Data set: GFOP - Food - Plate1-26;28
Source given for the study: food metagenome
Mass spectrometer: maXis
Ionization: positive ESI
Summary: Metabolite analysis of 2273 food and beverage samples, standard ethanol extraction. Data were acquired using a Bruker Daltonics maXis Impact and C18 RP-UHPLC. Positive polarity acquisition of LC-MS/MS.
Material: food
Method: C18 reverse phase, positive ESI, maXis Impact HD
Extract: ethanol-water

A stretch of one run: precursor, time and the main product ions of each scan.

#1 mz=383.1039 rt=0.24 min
143.018 9
155.019 7
161.029 15
162.031 4
173.030 18
185.027 4
191.037 5
203.052 100
204.053 5
381.081 9

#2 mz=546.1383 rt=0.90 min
147.046 17
158.028 24
176.038 31
179.036 28
183.029 17
193.064 100
225.040 53
233.056 14
322.105 17
457.089 14

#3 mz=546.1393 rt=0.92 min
147.045 17
158.026 41
176.038 39
179.034 28
183.029 25
193.064 100
225.039 83
226.042 14
233.060 28
322.107 21

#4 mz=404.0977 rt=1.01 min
119.046 16
147.044 100
148.046 8
229.070 11
235.026 8
248.992 11
267.003 18
285.012 13
307.002 8
325.007 10

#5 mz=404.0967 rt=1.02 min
119.049 23
147.044 100
148.048 12
177.008 6
187.105 6
188.072 6
229.069 9
267.001 16
285.010 10
306.999 9

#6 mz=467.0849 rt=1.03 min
132.957 13
148.952 14
188.071 17
217.015 19
235.026 100
259.027 31
259.115 21
275.023 21
279.016 20
329.068 18

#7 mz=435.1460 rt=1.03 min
141.032 5
190.070 8
199.072 6
212.062 7
226.060 14
229.068 100
230.073 11
235.065 15
263.045 5
433.169 11

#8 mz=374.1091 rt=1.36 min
119.047 21
146.996 3
147.043 100
148.047 11
149.061 4

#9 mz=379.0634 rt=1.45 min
119.052 5
147.045 25
179.032 5
207.030 100
208.038 5
233.028 19
235.022 4
379.066 6

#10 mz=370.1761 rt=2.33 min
135.118 20
147.042 36
153.128 85
158.996 18
193.118 30
195.076 30
195.135 75
201.038 100
203.051 57
269.106 18

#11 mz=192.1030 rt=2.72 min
107.048 10
107.071 10
108.080 9
133.063 4
134.060 20
135.045 10
149.085 22
150.091 35
192.101 100

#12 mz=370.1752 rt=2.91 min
129.101 23
147.044 26
158.996 67
195.078 42
203.053 100
204.082 26
219.017 20
269.102 45
276.103 22
287.119 34
